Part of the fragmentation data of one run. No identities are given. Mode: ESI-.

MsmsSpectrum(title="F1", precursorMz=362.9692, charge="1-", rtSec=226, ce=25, mzs=[318.9800,202.1144,202.1012,202.0788,168.9893,150.9381,118.9923], intensities=[13,3,11,100,12,2,3])

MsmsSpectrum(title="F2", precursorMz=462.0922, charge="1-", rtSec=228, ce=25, mzs=[202.1136,202.1075,202.1012,202.0788,202.0500], intensities=[3,3,10,100,9])

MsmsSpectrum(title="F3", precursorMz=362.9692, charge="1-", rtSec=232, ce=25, mzs=[318.9801,202.8891,202.1140,202.1012,202.0788,168.9893,118.9922], intensities=[15,3,2,10,100,17,4])

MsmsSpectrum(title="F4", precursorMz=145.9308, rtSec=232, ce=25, mzs=[128.0352,103.0800,102.0556,101.0606,100.9334,83.0500,52.9176], intensities=[65,42,97,100,64,73,41])

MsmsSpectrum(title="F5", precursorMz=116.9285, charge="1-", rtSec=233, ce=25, mzs=[116.9282,99.9255,73.0291], intensities=[100,44,8])

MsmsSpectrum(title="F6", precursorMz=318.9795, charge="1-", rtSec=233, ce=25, mzs=[318.9796,202.8867,202.1141,202.1013,202.0788,168.9894,118.9924], intensities=[31,5,2,8,100,49,18])

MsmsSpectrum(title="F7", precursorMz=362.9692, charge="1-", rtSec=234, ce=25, mzs=[318.9797,202.8884,202.1077,202.1013,202.0788,202.0435,202.0318,168.9893,118.9922], intensities=[9,2,6,10,100,6,3,14,4])

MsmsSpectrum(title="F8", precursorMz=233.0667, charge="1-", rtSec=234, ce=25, mzs=[202.8870,202.1074,202.1011,202.0788,202.0443,160.9177,129.0191], intensities=[4,4,10,100,4,3,9])

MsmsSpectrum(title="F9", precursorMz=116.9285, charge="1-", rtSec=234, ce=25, mzs=[116.9282,115.0161,100.9256,99.9255,99.0083,73.0291], intensities=[100,1,11,49,2,11])

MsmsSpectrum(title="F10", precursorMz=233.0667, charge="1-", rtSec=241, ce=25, mzs=[202.8886,202.1074,202.1012,202.0788,160.9180,150.9392,129.0190,99.9454,85.0293], intensities=[3,5,11,100,3,2,7,3,2])

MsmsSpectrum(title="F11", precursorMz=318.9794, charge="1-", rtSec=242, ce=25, mzs=[318.9796,202.8880,202.1140,202.1011,202.0788,168.9893,118.9923], intensities=[30,2,3,13,100,45,15])

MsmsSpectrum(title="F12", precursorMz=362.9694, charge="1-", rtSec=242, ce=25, mzs=[318.9800,202.1197,202.1074,202.1010,202.0788,202.0503,202.0442,202.0074,168.9893,118.9923], intensities=[19,2,5,10,100,5,5,3,16,5])

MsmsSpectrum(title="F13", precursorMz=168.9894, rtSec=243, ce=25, mzs=[168.9893,153.9686,133.9376,88.3675,72.3651,67.1301], intensities=[100,4,4,4,4,3])

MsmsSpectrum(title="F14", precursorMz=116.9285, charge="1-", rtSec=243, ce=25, mzs=[116.9282,99.9255,73.0291], intensities=[100,48,9])

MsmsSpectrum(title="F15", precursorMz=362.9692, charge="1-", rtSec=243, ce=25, mzs=[318.9803,202.1073,202.1012,202.0788,202.0499,202.0439,168.9894,118.9923], intensities=[10,5,11,100,5,6,9,4])

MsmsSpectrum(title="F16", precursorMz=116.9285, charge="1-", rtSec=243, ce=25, mzs=[116.9282,112.8873,100.9256,99.9255,99.0085,84.1153,77.0863,73.0291,69.9986], intensities=[100,1,10,49,2,1,1,15,1])

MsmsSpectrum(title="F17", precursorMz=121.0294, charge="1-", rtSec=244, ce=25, mzs=[121.0292,118.7234,94.3408,75.7012,74.6522,63.4401,58.0501,56.4084], intensities=[100,9,8,7,8,6,7,6])

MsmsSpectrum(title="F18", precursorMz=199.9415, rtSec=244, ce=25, mzs=[173.5490,164.9784,160.5696,145.1314,106.2082,98.0249,90.6863,75.2418,67.2838], intensities=[100,54,55,56,60,63,53,52,56])

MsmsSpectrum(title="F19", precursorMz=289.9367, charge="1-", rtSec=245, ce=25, mzs=[245.9471,202.1141,202.1013,202.0788,199.9415,189.9570,161.9621,157.9672,155.9514,145.9670,129.9721,104.9278,103.9200,89.9407], intensities=[6,5,13,100,65,8,12,6,44,12,64,23,7,9])

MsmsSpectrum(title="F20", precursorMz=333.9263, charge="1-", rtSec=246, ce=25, mzs=[217.9520,202.8886,202.1135,202.1013,202.0788,202.0499,199.9415,155.9512,129.9720], intensities=[9,2,3,10,100,9,3,4,5])

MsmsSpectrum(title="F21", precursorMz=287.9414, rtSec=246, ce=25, mzs=[202.8875,202.1012,202.0788,202.0433,202.0387,197.9462,153.9565,127.9765], intensities=[3,10,100,3,3,4,3,4])

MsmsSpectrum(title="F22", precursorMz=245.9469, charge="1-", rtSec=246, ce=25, mzs=[202.8875,202.1135,202.1077,202.1011,202.0788,202.0502,202.0385,129.9723], intensities=[2,4,3,10,100,10,4,2])

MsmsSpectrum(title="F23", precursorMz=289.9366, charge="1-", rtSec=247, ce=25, mzs=[202.1013,202.0788,202.0499,199.9415,186.9336,184.9547,161.9620,155.9514,145.9671,142.9435,140.9648,129.9720,104.9278,89.9406], intensities=[10,100,8,22,5,5,4,21,10,5,7,31,10,4])

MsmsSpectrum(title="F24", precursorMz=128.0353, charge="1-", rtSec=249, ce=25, mzs=[128.0351,112.2563,99.2874,96.5637,89.5837,81.5763,59.8799,55.5996,53.0993,51.0531], intensities=[100,2,2,2,2,2,2,2,2,2])

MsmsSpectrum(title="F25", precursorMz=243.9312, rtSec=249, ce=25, mzs=[202.1139,202.1012,202.0788], intensities=[2,10,100])

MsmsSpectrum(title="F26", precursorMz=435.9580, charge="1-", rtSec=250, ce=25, mzs=[283.9629,257.9836,213.9934,202.8886,202.1140,202.1012,202.0788,202.0498,200.9493,199.9413,170.0034,155.9515,129.9723], intensities=[4,10,3,3,2,10,100,9,5,4,4,3,2])

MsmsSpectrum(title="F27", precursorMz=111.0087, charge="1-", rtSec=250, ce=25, mzs=[111.0086,78.9586,55.0090], intensities=[23,100,13])

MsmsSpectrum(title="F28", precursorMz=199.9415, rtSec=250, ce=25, mzs=[173.5503,97.4528,79.4710,59.7173,58.3903,57.2200,51.2270], intensities=[100,57,57,49,51,47,68])

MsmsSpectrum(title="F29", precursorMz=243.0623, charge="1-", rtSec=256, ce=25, mzs=[243.0619,202.8884,202.1265,202.1079,202.1010,202.0788,202.0505,128.0352,127.0512,115.0033], intensities=[3,4,2,6,9,100,7,3,6,3])

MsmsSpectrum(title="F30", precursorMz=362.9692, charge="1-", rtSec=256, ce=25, mzs=[318.9799,202.1141,202.1075,202.1011,202.0788,202.0501,202.0316,168.9893,118.9923], intensities=[17,4,3,9,100,8,3,15,5])

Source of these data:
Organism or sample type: Homo sapiens
Acquired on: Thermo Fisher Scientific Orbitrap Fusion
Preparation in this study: Milk and stool extracted with ice-cold methanol (stool in methanol:water 1:1, bead-beaten), diluted 1:10; reversed-phase Luna C18 LC, Orbitrap Fusion, positive and negative mode, 120,000 resolution.
Extract: methanol
Material: infant stool
Clinical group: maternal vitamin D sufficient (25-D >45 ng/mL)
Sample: vitamin d status: High; chromatography: Reversed phase; Phenomenex Luna C18 (100 mm x 1 mm, 3-micron, 100 angstrom Pore)
Project: Maternal Vitamin D Status Influences Neuroactive Metabolites in Breast Milk and Shapes the Infant Gut Metabolome
